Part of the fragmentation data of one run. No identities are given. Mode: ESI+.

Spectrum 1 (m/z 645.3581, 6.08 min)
214.049;23
239.125;25
267.195;29
268.772;26
295.191;44
297.092;38
315.101;31
327.162;24
330.228;26
332.144;26
333.168;999
334.171;150
334.746;25
335.183;895
336.186;248
337.106;463
337.264;24
338.110;88
338.171;30
339.118;25
369.153;33
556.135;26

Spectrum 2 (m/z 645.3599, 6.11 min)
237.085;75
257.113;65
277.101;64
277.130;74
279.090;55
332.167;82
333.169;999
334.169;246
335.184;394
335.227;52
336.184;166
337.104;868
337.187;50
337.234;70
338.107;143
339.114;51
349.146;57
351.169;105
367.149;51
425.204;55
513.303;50
643.237;52

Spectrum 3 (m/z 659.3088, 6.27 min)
255.122;63
293.073;88
297.089;92
311.080;128
331.124;61
333.169;279
334.172;77
335.180;66
347.256;59
349.141;999
349.239;81
350.143;303
351.143;101
351.174;60
353.118;58
353.229;82
367.141;395
368.145;60
385.154;193
642.297;58
645.306;60
659.310;635

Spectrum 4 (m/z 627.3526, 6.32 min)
177.894;43
277.104;61
311.183;34
312.187;60
315.191;37
316.287;59
317.137;78
317.174;65
318.169;40
319.146;30
331.162;39
333.168;999
334.169;194
335.173;52
337.107;211
338.110;52
455.203;48

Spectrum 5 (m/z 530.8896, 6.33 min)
151.113;69
169.133;105
215.161;66
223.095;110
235.185;70
247.114;67
258.139;69
289.140;83
317.171;120
321.157;67
333.167;675
334.170;130
335.186;70
337.106;143
338.109;138
365.297;72
390.345;67
446.399;193
447.397;82
497.177;73
529.309;70
530.891;999

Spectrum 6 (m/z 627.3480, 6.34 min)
149.060;118
200.215;84
273.830;74
312.102;77
315.150;96
315.212;76
317.076;47
317.174;81
317.216;54
319.159;58
321.155;96
333.167;999
334.170;260
335.188;98
336.173;48
337.107;380
338.100;89
339.188;103
367.150;62
465.264;67
607.294;53
624.446;56

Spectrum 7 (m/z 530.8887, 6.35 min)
169.132;96
197.129;101
233.094;72
286.179;81
304.201;80
315.152;138
333.169;669
334.169;84
334.225;71
337.102;204
338.106;93
390.340;117
418.347;80
446.399;223
453.368;81
474.393;72
503.425;97
508.370;81
518.445;93
519.413;77
521.427;91
530.891;999

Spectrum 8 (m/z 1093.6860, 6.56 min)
114.057;64
131.084;56
142.050;50
211.109;40
244.127;157
245.133;78
299.302;62
337.108;42
341.182;999
342.185;291
343.187;46
612.442;54
640.437;174
641.434;146
725.529;70
753.508;109
754.523;97
755.520;43
776.526;50
891.081;69
1093.693;493

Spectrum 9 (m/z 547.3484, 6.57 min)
131.082;215
244.130;716
245.134;161
251.097;76
251.129;304
251.201;82
253.216;104
317.173;327
318.175;105
333.166;111
337.105;169
341.182;574
342.186;294
425.789;134
473.303;174
473.806;105
480.382;84
482.310;132
537.403;117
538.840;120
539.339;86
547.347;999

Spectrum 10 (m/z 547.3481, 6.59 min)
131.082;129
244.130;944
245.137;236
251.089;178
251.133;116
251.165;157
253.215;456
254.214;110
317.173;441
318.169;113
333.168;107
337.105;387
339.122;113
341.182;805
342.183;113
425.785;253
473.309;288
473.809;255
474.303;107
482.309;215
539.340;242
547.349;999

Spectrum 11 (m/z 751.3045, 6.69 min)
337.107;211
338.100;43
352.110;60
437.194;999
438.198;359
439.199;83
445.320;57
600.779;58

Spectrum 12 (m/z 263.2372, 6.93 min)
121.089;361
122.092;183
123.082;192
134.097;454
135.131;175
142.065;166
145.100;282
149.024;262
150.129;178
161.033;186
163.116;231
175.026;161
180.095;169
182.159;164
207.172;164
243.182;144
247.208;299
250.162;274
261.112;291
261.150;229
261.223;327
263.240;999

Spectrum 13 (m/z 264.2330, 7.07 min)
109.135;91
123.082;91
124.076;82
125.081;84
125.095;102
126.091;216
135.100;110
138.090;89
150.135;75
189.128;82
193.197;102
205.161;144
221.157;76
223.908;88
230.089;85
234.222;81
245.184;118
246.215;71
247.058;84
247.198;121
262.256;218
264.236;999

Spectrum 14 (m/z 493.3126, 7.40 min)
168.078;216
184.071;217
211.065;68
235.169;88
237.143;58
252.170;68
253.087;67
261.151;75
273.162;68
279.237;54
281.246;54
282.255;52
301.155;68
303.160;56
308.105;98
351.289;68
367.182;81
395.214;69
426.318;79
431.268;74
490.750;69
493.313;999

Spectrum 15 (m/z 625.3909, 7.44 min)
301.177;84
322.277;45
327.720;74
333.165;89
337.105;112
338.110;96
351.124;54
353.267;48
365.132;72
366.137;42
367.162;82
369.211;73
460.147;63
504.384;78
579.424;80
589.310;63
596.444;156
625.388;999

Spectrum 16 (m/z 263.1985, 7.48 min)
108.080;776
122.094;421
124.075;365
126.095;411
136.121;548
140.107;406
145.110;325
159.078;512
163.108;406
189.152;314
198.112;320
209.115;527
224.251;314
225.081;314
234.226;431
235.132;411
248.237;675
250.157;999
261.117;740
261.143;421
261.217;406
263.199;953

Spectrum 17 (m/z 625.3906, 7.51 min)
112.086;72
148.055;71
184.072;70
313.171;54
333.167;52
337.102;52
365.135;211
369.199;76
388.718;71
501.840;71
534.363;49
596.433;91
621.450;68
622.235;72
623.492;52
625.390;999

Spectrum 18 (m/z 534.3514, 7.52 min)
186.086;241
195.054;218
221.114;265
223.238;258
241.251;218
275.102;211
277.217;215
278.227;288
279.199;312
299.161;583
300.166;285
301.141;312
302.144;238
316.151;221
327.036;215
365.151;225
425.194;285
434.873;208
475.277;469
515.356;459
532.394;419
534.350;999

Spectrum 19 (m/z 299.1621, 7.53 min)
79.109;20
107.090;17
113.061;16
203.094;13
222.894;19
249.145;14
251.236;13
253.192;13
255.210;14
257.149;36
257.245;14
263.193;20
275.253;16
277.169;13
279.231;21
282.279;42
283.156;15
283.201;14
289.152;16
297.235;17
297.291;22
299.163;999

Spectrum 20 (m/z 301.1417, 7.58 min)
95.085;61
105.074;51
128.151;35
131.083;60
145.098;54
147.081;40
163.146;53
187.071;48
202.104;50
219.136;36
245.075;53
258.253;40
259.167;43
265.258;67
266.173;52
276.952;51
282.278;37
299.162;568
299.266;48
301.141;999

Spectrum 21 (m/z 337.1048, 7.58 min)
149.137;38
161.096;43
179.111;43
194.048;31
221.115;75
293.172;29
295.235;43
304.666;47
307.243;57
316.182;29
319.245;34
320.295;60
334.687;48
335.123;58
337.105;999

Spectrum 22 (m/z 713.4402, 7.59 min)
300.104;119
301.139;75
318.205;57
339.156;49
357.246;37
365.144;113
411.269;48
419.366;58
655.138;65
713.444;999

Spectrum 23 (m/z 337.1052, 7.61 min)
149.066;64
161.104;50
162.104;66
173.101;62
182.969;62
187.890;62
222.116;69
249.156;66
249.185;67
252.230;46
261.223;47
279.193;84
293.215;67
317.166;65
319.212;48
319.778;69
321.234;54
321.292;64
335.123;173
335.183;79
335.259;103
337.104;999

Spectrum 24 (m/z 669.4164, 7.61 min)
102.055;14
156.074;12
200.113;15
298.095;15
301.145;18
316.096;10
327.190;9
337.098;37
350.218;10
351.168;10
357.235;9
361.233;11
365.132;14
375.187;19
413.264;17
471.208;14
475.271;10
520.393;14
529.717;15
573.357;11
594.908;14
669.417;999

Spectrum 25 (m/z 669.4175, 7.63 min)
185.071;18
200.100;17
230.108;13
337.099;13
337.174;13
341.186;18
357.236;13
361.230;20
365.136;20
407.190;14
413.257;15
550.278;19
606.798;19
666.507;21
667.426;17
667.503;23
669.419;999

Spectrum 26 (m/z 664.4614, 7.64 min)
105.031;189
147.084;137
194.056;258
199.096;209
233.191;163
245.161;209
277.221;180
301.163;196
329.170;144
337.103;349
349.132;196
350.224;131
365.134;721
365.211;127
366.140;281
367.150;170
402.295;193
450.728;196
466.911;202
606.734;193
647.436;127
664.467;999

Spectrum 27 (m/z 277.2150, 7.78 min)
95.083;27
101.007;35
109.105;28
121.030;45
126.101;39
149.024;999
149.103;60
150.028;87
167.035;34
167.054;31
205.091;70
219.137;31
224.211;44
238.162;31
240.087;31
242.257;28
257.150;35
261.222;36
275.163;34
275.203;93
275.236;58
277.216;72

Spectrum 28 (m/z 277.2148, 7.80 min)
102.013;26
110.087;32
121.031;33
122.098;29
136.089;42
147.118;43
149.024;999
149.095;46
150.026;30
165.129;37
167.034;34
175.088;27
179.106;29
192.089;23
196.168;24
201.129;29
219.219;24
221.120;26
248.235;63
261.225;24
275.199;62
277.218;67

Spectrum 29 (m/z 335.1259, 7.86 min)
149.058;33
199.116;23
216.070;35
280.268;58
288.900;34
316.820;41
317.170;29
333.165;212
333.235;67
333.270;43
335.126;999

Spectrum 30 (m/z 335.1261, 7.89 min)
98.978;80
156.141;76
175.074;54
207.166;75
209.193;70
221.113;50
293.179;62
316.223;103
317.247;68
333.166;471
333.208;54
333.247;75
335.124;999

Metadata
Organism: Tunicata
Mass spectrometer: Bruker Maxis qTOF
Preparation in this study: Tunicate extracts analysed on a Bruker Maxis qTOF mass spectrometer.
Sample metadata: setting: South Africa marine collection; method: Bruker Maxis qTOF; material: tunicate extract
Dataset: South African Tunicate Collection
